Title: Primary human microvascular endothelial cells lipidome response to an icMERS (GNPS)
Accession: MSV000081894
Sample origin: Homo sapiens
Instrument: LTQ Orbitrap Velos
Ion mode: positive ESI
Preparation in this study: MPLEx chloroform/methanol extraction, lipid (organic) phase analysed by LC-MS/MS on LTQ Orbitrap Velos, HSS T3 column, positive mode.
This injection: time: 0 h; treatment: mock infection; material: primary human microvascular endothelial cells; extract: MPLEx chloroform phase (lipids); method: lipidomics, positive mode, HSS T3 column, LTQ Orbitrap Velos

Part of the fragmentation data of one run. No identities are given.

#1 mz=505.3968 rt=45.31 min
149.086 | 0.06
183.227 | 0.08
207.174 | 0.05
209.086 | 0.05
221.227 | 0.10
255.196 | 0.05
294.347 | 0.05
366.316 | 0.07
375.258 | 0.04
387.314 | 0.05
392.471 | 0.07
393.271 | 0.11
405.395 | 0.06
421.442 | 0.04
442.380 | 0.06
449.484 | 0.06
461.687 | 0.05
487.532 | 1.00
488.682 | 0.05

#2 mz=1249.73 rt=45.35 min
730.405 | 0.05
884.719 | 1.00
885.701 | 0.30
1046.764 | 0.71
1047.776 | 0.23

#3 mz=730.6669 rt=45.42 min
184.073 | 1.00
185.076 | 0.18
186.077 | 0.07

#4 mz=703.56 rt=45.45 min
184.039 | 1.00
185.026 | 0.23
186.023 | 0.08
685.611 | 0.14

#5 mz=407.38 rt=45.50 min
123.125 | 0.09
151.150 | 0.09
169.092 | 0.08
197.178 | 0.10
207.216 | 0.08
211.151 | 0.10
221.235 | 0.08
225.197 | 0.13
239.233 | 0.15
253.221 | 0.15
267.220 | 0.19
281.288 | 0.21
295.157 | 0.28
309.327 | 0.13
323.342 | 0.27
333.396 | 0.09
337.340 | 0.14
351.386 | 0.14
361.426 | 0.17
371.382 | 0.12
389.409 | 1.00
390.375 | 0.09

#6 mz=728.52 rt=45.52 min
184.104 | 1.00
669.546 | 0.12
728.523 | 0.11

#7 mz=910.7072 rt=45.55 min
283.028 | 0.42
284.104 | 0.07
627.662 | 0.04
628.712 | 0.08
629.609 | 0.16
649.822 | 0.24
650.647 | 0.87
651.697 | 1.00
669.758 | 0.06
875.816 | 0.06
893.897 | 0.09

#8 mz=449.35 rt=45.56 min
86.122 | 0.13
99.074 | 0.22
141.128 | 0.79
142.147 | 0.60
143.157 | 0.14
149.102 | 0.04
151.146 | 0.05
289.120 | 0.36
290.203 | 0.91
291.182 | 1.00
307.235 | 0.04
308.248 | 0.12
309.264 | 0.19
391.379 | 0.08
431.436 | 0.34

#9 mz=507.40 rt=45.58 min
448.418 | 0.06
451.302 | 0.07
461.551 | 0.08
471.487 | 0.11
489.448 | 1.00
490.384 | 0.09

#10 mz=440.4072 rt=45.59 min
283.262 | 0.14
300.288 | 0.18
340.319 | 0.78
440.408 | 1.00

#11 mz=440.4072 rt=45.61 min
283.258 | 0.13
300.311 | 0.18
340.324 | 1.00
384.332 | 0.09
422.422 | 0.06
423.387 | 0.05

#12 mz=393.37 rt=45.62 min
95.085 | 0.38
97.100 | 0.28
109.101 | 0.49
111.116 | 0.31
123.116 | 0.57
137.132 | 0.67
141.090 | 0.16
151.147 | 0.34
165.127 | 0.20
165.163 | 0.26
179.142 | 0.16
179.178 | 0.25
183.137 | 0.66
197.153 | 0.16
207.173 | 0.21
221.189 | 0.16
225.184 | 0.16
239.199 | 0.14
249.220 | 0.17
291.267 | 0.16
375.360 | 0.64
393.372 | 1.00

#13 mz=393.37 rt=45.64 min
123.112 | 0.05
137.116 | 0.05
151.160 | 0.05
165.171 | 0.07
183.167 | 0.07
207.223 | 0.06
225.240 | 0.07
239.231 | 0.11
249.268 | 0.09
253.232 | 0.11
263.259 | 0.05
267.277 | 0.11
281.286 | 0.14
291.309 | 0.05
295.272 | 0.15
309.330 | 0.16
323.338 | 0.10
337.352 | 0.09
347.388 | 0.08
357.385 | 0.11
375.395 | 1.00
376.298 | 0.13

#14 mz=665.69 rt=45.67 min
146.981 | 0.10
184.072 | 0.09
227.200 | 0.21
340.354 | 0.07
535.304 | 0.06
541.475 | 1.00
552.329 | 0.06
553.301 | 0.06
553.348 | 0.07
591.355 | 0.14
607.384 | 0.05
609.401 | 0.05
647.418 | 0.31

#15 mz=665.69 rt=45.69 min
227.148 | 0.07
326.341 | 0.27
340.314 | 1.00
541.479 | 0.19
591.341 | 0.09
608.476 | 0.04
609.385 | 0.44
630.615 | 0.06
647.439 | 0.99
648.546 | 0.05

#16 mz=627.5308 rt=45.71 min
203.180 | 0.04
269.178 | 0.06
314.342 | 0.24
339.269 | 0.10
341.317 | 1.00
571.400 | 0.04
609.610 | 0.06

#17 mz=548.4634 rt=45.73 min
205.228 | 0.04
210.250 | 0.29
211.240 | 0.19
227.107 | 0.12
265.147 | 0.07
364.210 | 0.05
436.505 | 0.05
437.292 | 0.10
457.468 | 0.05
488.559 | 0.09
489.366 | 0.06
490.450 | 0.05
493.291 | 0.83
502.346 | 0.08
503.441 | 0.07
512.545 | 0.12
513.441 | 0.07
518.364 | 0.05
520.546 | 0.05
530.511 | 1.00
531.443 | 0.77
540.187 | 0.06

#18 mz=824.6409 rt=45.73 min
184.072 | 0.11
227.199 | 1.00
255.231 | 1.00

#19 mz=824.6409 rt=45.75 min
227.205 | 0.79
255.257 | 1.00
639.702 | 0.05
806.616 | 0.08
807.724 | 0.06

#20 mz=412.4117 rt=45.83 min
167.207 | 0.07
301.165 | 0.04
338.370 | 0.06
352.367 | 0.04
359.392 | 0.05
366.406 | 0.06
370.353 | 0.05
377.361 | 0.50
394.436 | 1.00
395.351 | 0.24

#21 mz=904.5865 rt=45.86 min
471.325 | 0.42
523.294 | 0.17
605.470 | 0.25
617.054 | 0.18
621.380 | 0.16
643.527 | 0.19
644.536 | 0.30
700.809 | 0.45
719.439 | 0.26
726.687 | 0.24
799.677 | 0.28
802.667 | 0.18
817.619 | 0.22
818.540 | 0.18
839.918 | 0.27
844.566 | 0.25
846.837 | 0.44
860.539 | 0.17
868.688 | 0.17
872.722 | 0.41
886.554 | 1.00
887.791 | 0.98

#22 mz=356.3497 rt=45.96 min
310.332 | 0.08
326.377 | 0.12
338.394 | 0.29
339.328 | 1.00

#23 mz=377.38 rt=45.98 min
85.096 | 0.07
97.063 | 0.13
109.109 | 0.10
123.163 | 0.19
125.111 | 0.11
135.108 | 0.04
149.116 | 0.12
163.210 | 0.05
167.137 | 0.34
177.140 | 0.08
191.243 | 0.27
195.228 | 0.04
205.225 | 0.05
233.199 | 0.07
251.243 | 0.04
303.256 | 0.05
359.376 | 1.00

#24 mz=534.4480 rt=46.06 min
199.165 | 0.07
227.089 | 0.12
266.329 | 0.05
280.341 | 0.04
307.364 | 0.06
423.276 | 0.05
447.410 | 0.10
474.451 | 0.05
476.467 | 0.09
478.333 | 0.05
479.260 | 0.11
498.492 | 0.12
499.331 | 0.06
502.553 | 0.10
506.577 | 0.05
516.466 | 1.00
517.483 | 0.59

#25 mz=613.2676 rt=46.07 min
239.259 | 0.32
340.019 | 0.15
596.197 | 1.00

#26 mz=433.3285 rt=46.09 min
85.108 | 0.41
99.123 | 0.16
127.116 | 0.54
141.117 | 0.72
149.026 | 0.39
275.104 | 1.00
289.113 | 0.97
293.149 | 0.25
307.158 | 0.20
415.337 | 0.29
416.258 | 0.05

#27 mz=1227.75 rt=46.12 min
299.284 | 0.19
309.289 | 0.62
310.362 | 0.15
336.361 | 0.14
365.370 | 0.17
499.461 | 0.16
536.448 | 0.26
670.455 | 0.19
672.407 | 0.16
702.633 | 0.37
705.709 | 0.15
740.292 | 0.34
773.620 | 0.15
836.539 | 0.39
877.557 | 0.22
910.647 | 0.15
1000.674 | 0.16
1095.683 | 0.16
1126.890 | 0.17
1140.830 | 0.27
1183.828 | 0.16
1209.789 | 1.00

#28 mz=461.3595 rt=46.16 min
99.107 | 0.31
121.056 | 0.09
141.121 | 0.45
149.002 | 0.16
155.187 | 0.36
167.087 | 0.19
191.131 | 0.15
209.011 | 0.18
289.133 | 0.41
303.109 | 0.33
307.183 | 1.00
321.206 | 0.86
403.450 | 0.04
405.380 | 0.10
442.527 | 0.04
443.419 | 0.31
444.421 | 0.06

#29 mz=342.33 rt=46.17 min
282.346 | 1.00

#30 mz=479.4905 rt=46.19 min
140.140 | 1.00
141.115 | 0.06
423.325 | 0.13
433.465 | 0.19
434.406 | 0.14
461.470 | 0.61
462.435 | 0.46

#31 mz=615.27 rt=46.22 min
239.188 | 0.21
241.269 | 0.04
340.088 | 0.05
340.949 | 0.08
341.986 | 0.12
502.429 | 0.05
559.482 | 0.04
597.531 | 0.35
598.250 | 1.00
607.103 | 0.10

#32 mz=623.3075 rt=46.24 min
249.262 | 0.05
267.269 | 0.48
321.945 | 0.39
357.091 | 0.05
511.229 | 0.10
563.320 | 0.06
567.293 | 0.96
604.694 | 0.10
605.611 | 0.31
606.270 | 1.00

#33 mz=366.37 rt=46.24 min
95.085 | 0.03
97.100 | 0.05
109.101 | 0.03
111.116 | 0.04
114.091 | 0.03
123.116 | 0.03
128.106 | 0.03
135.116 | 0.04
142.122 | 0.03
149.132 | 0.03
156.138 | 0.03
163.147 | 0.03
170.153 | 0.02
184.169 | 0.03
198.185 | 0.02
212.200 | 0.03
226.216 | 0.03
240.231 | 0.02
254.247 | 0.02
331.334 | 0.15
349.345 | 0.22
366.372 | 1.00

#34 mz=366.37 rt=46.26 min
212.230 | 0.06
226.245 | 0.05
240.244 | 0.06
254.248 | 0.06
268.265 | 0.06
282.309 | 0.07
296.309 | 0.07
310.333 | 0.06
331.369 | 0.44
348.361 | 0.04
349.388 | 1.00

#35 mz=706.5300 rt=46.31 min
184.072 | 1.00
185.076 | 0.23
186.077 | 0.11

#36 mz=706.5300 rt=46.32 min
184.042 | 1.00
185.013 | 0.30
186.025 | 0.11

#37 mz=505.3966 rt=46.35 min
204.101 | 0.04
207.177 | 0.04
341.342 | 0.06
363.326 | 0.05
364.414 | 0.04
379.343 | 0.05
389.443 | 0.05
445.281 | 0.10
447.470 | 0.05
449.443 | 0.06
459.483 | 0.06
460.169 | 0.06
469.291 | 0.04
487.453 | 1.00
488.460 | 0.15

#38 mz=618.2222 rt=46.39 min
279.292 | 0.06
308.251 | 0.13
337.338 | 0.06
341.375 | 0.12
361.402 | 0.22
362.382 | 0.07
365.327 | 0.07
488.409 | 0.08
543.780 | 0.06
544.687 | 0.06
557.712 | 0.10
559.659 | 0.07
560.533 | 0.16
561.708 | 0.12
562.485 | 0.13
572.844 | 0.17
573.653 | 0.15
582.610 | 0.14
583.468 | 0.11
599.638 | 0.58
600.653 | 1.00
601.632 | 0.29

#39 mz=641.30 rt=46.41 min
227.247 | 0.06
267.177 | 0.18
339.862 | 0.08
500.817 | 0.04
517.475 | 0.08
529.451 | 0.05
585.391 | 1.00
622.879 | 0.10
623.574 | 0.22
624.393 | 0.38

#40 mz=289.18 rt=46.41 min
106.085 | 1.00
130.150 | 0.26
178.197 | 0.23
255.256 | 0.24
270.217 | 0.27

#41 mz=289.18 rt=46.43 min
106.078 | 0.13
107.121 | 0.18
123.153 | 0.09
135.162 | 0.15
149.121 | 0.23
151.200 | 0.16
160.996 | 0.11
177.115 | 0.09
179.079 | 0.09
190.064 | 0.08
191.135 | 0.37
193.082 | 0.11
219.141 | 0.12
221.254 | 0.11
227.198 | 0.21
231.277 | 0.16
233.108 | 0.09
243.191 | 0.10
245.259 | 0.11
247.147 | 0.14
253.250 | 0.16
271.199 | 1.00

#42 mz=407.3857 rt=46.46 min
95.085 | 0.42
97.100 | 0.23
109.101 | 0.74
111.116 | 0.27
113.059 | 1.00
123.080 | 0.30
123.116 | 0.73
127.075 | 0.32
137.096 | 0.33
137.132 | 0.62
141.090 | 0.24
151.111 | 0.29
151.147 | 0.58
155.106 | 0.36
165.127 | 0.23
165.163 | 0.27
169.121 | 0.21
179.142 | 0.29
179.178 | 0.21
197.153 | 0.19
389.377 | 0.25
407.387 | 0.51

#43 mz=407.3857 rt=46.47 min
123.125 | 0.09
137.110 | 0.09
151.146 | 0.09
169.107 | 0.11
179.105 | 0.08
183.108 | 0.12
197.133 | 0.14
211.111 | 0.15
225.146 | 0.23
239.180 | 0.22
253.185 | 0.23
267.265 | 0.29
281.243 | 0.29
295.181 | 0.25
309.277 | 0.22
323.292 | 0.31
333.334 | 0.10
337.304 | 0.18
351.294 | 0.18
361.408 | 0.23
371.336 | 0.09
389.351 | 1.00

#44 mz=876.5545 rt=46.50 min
284.311 | 0.10
314.302 | 0.07
483.867 | 0.08
522.489 | 0.09
618.425 | 0.10
690.934 | 0.14
691.807 | 1.00
692.413 | 0.07
693.783 | 0.10
771.529 | 0.08
789.634 | 0.35
798.136 | 0.08
799.676 | 0.08
816.870 | 0.10
817.979 | 0.13
818.817 | 0.16
838.610 | 0.14
841.705 | 0.11
854.873 | 0.07
858.750 | 0.51
859.699 | 0.19
865.737 | 0.08

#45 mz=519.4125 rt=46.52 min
151.136 | 0.05
463.350 | 0.24
501.509 | 1.00
502.465 | 0.05

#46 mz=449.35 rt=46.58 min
99.109 | 0.23
100.115 | 0.14
123.083 | 0.06
141.151 | 0.85
142.126 | 0.70
149.052 | 0.09
149.986 | 0.06
151.159 | 0.06
289.227 | 0.41
290.174 | 0.92
291.156 | 1.00
307.231 | 0.09
308.219 | 0.27
309.205 | 0.33
391.477 | 0.13
431.447 | 0.53

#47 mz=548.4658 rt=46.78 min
151.128 | 0.06
205.081 | 0.04
209.119 | 0.04
210.210 | 0.08
211.179 | 0.07
227.206 | 0.05
265.253 | 0.04
321.236 | 0.04
457.385 | 0.15
473.437 | 0.07
485.192 | 0.05
488.570 | 0.08
490.556 | 0.05
493.347 | 0.80
495.313 | 0.06
502.481 | 0.09
503.417 | 0.06
512.668 | 0.09
513.563 | 0.08
520.408 | 0.06
530.486 | 1.00
531.507 | 0.59

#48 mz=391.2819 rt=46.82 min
71.099 | 0.14
113.063 | 0.31
149.006 | 1.00
167.002 | 0.21
261.099 | 0.15
279.113 | 0.93
373.394 | 0.13

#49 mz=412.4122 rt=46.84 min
109.123 | 0.04
123.107 | 0.11
167.055 | 0.13
191.223 | 0.04
352.405 | 0.04
356.422 | 0.04
359.349 | 0.11
366.365 | 0.12
376.680 | 0.06
377.367 | 1.00
394.403 | 0.76
395.365 | 0.52

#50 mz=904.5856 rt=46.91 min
415.188 | 0.28
457.402 | 0.27
470.518 | 0.17
551.421 | 0.37
553.428 | 0.23
611.675 | 0.26
615.434 | 0.20
623.881 | 0.28
627.765 | 0.18
644.787 | 0.28
647.974 | 0.35
674.787 | 0.21
719.935 | 0.19
778.639 | 0.23
817.680 | 0.30
819.752 | 0.27
846.721 | 0.19
869.096 | 0.21
869.840 | 0.22
878.001 | 0.37
886.767 | 1.00
887.738 | 0.73

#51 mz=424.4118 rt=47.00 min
97.132 | 0.04
295.121 | 0.04
298.731 | 0.05
312.324 | 0.10
324.399 | 0.05
340.274 | 0.12
350.349 | 0.05
351.428 | 0.05
364.420 | 0.14
367.248 | 0.06
368.370 | 0.12
369.288 | 0.16
382.374 | 0.08
388.383 | 0.08
389.443 | 0.06
396.437 | 0.15
406.415 | 1.00
407.369 | 1.00

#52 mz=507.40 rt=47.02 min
449.538 | 0.04
451.440 | 0.08
461.383 | 0.13
462.390 | 0.37
489.503 | 1.00
490.488 | 0.07

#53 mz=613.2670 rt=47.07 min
239.234 | 0.35
340.039 | 0.17
596.189 | 1.00

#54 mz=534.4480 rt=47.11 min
152.201 | 0.04
268.295 | 0.05
280.258 | 0.05
447.391 | 0.11
474.509 | 0.05
476.561 | 0.13
477.468 | 0.05
479.359 | 0.10
489.581 | 0.04
492.493 | 0.05
498.530 | 0.15
499.434 | 0.06
506.486 | 0.05
515.745 | 0.05
516.504 | 1.00
517.362 | 0.42

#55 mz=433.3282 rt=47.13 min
85.109 | 0.38
99.098 | 0.21
127.087 | 0.60
141.141 | 0.62
148.998 | 0.31
167.191 | 0.06
275.088 | 1.00
289.113 | 0.97
293.143 | 0.24
307.195 | 0.19
321.274 | 0.04
375.384 | 0.09
377.335 | 0.06
414.742 | 0.05
415.414 | 0.41
416.398 | 0.06

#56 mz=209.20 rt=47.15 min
139.165 | 0.09
149.083 | 0.99
167.029 | 0.60
182.210 | 0.07
191.099 | 1.00

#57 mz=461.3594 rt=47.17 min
83.105 | 0.11
85.109 | 0.49
99.090 | 0.57
141.103 | 0.98
148.998 | 0.12
155.064 | 0.56
167.077 | 0.06
289.093 | 1.00
303.095 | 0.74
307.171 | 0.68
321.177 | 0.67
443.424 | 0.08

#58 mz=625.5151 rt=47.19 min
91.053 | 0.46
93.069 | 0.26
95.085 | 0.57
97.100 | 0.20
105.069 | 0.26
107.085 | 0.17
109.100 | 0.33
111.116 | 0.12
117.069 | 0.11
119.085 | 0.39
121.100 | 0.35
123.116 | 0.14
131.085 | 0.15
133.101 | 0.27
135.116 | 0.24
147.116 | 0.12
149.132 | 0.15
203.179 | 0.26
265.251 | 0.18
339.288 | 1.00
393.298 | 0.11
625.515 | 0.33

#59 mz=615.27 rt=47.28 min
239.304 | 0.19
240.288 | 0.09
341.226 | 0.06
342.058 | 0.07
596.543 | 0.05
598.160 | 1.00

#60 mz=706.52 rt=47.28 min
184.072 | 1.00
185.076 | 0.24
186.077 | 0.10

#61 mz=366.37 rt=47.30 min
95.085 | 0.04
97.100 | 0.06
109.101 | 0.04
111.116 | 0.05
114.091 | 0.04
123.116 | 0.03
128.106 | 0.04
135.116 | 0.04
142.122 | 0.03
149.132 | 0.04
156.138 | 0.03
163.147 | 0.03
170.153 | 0.03
184.169 | 0.03
198.184 | 0.03
212.200 | 0.03
226.216 | 0.03
240.231 | 0.03
254.246 | 0.03
331.334 | 0.17
349.345 | 0.24
366.372 | 1.00

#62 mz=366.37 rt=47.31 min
198.158 | 0.04
212.186 | 0.05
226.217 | 0.06
240.275 | 0.06
254.250 | 0.06
268.299 | 0.07
282.261 | 0.08
296.347 | 0.05
310.365 | 0.05
331.401 | 0.46
349.378 | 1.00

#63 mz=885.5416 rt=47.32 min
91.058 | 0.06
184.072 | 0.15
220.764 | 0.06
265.010 | 0.08
269.227 | 0.12
283.017 | 0.83
287.235 | 0.22
305.244 | 0.08
339.288 | 0.32
341.936 | 0.06
343.261 | 0.20
403.057 | 0.06
480.088 | 0.06
543.077 | 0.07
569.492 | 0.08
603.535 | 0.19
625.516 | 1.00
662.287 | 0.06
673.622 | 0.07
738.330 | 0.06
798.512 | 0.08
847.434 | 0.07
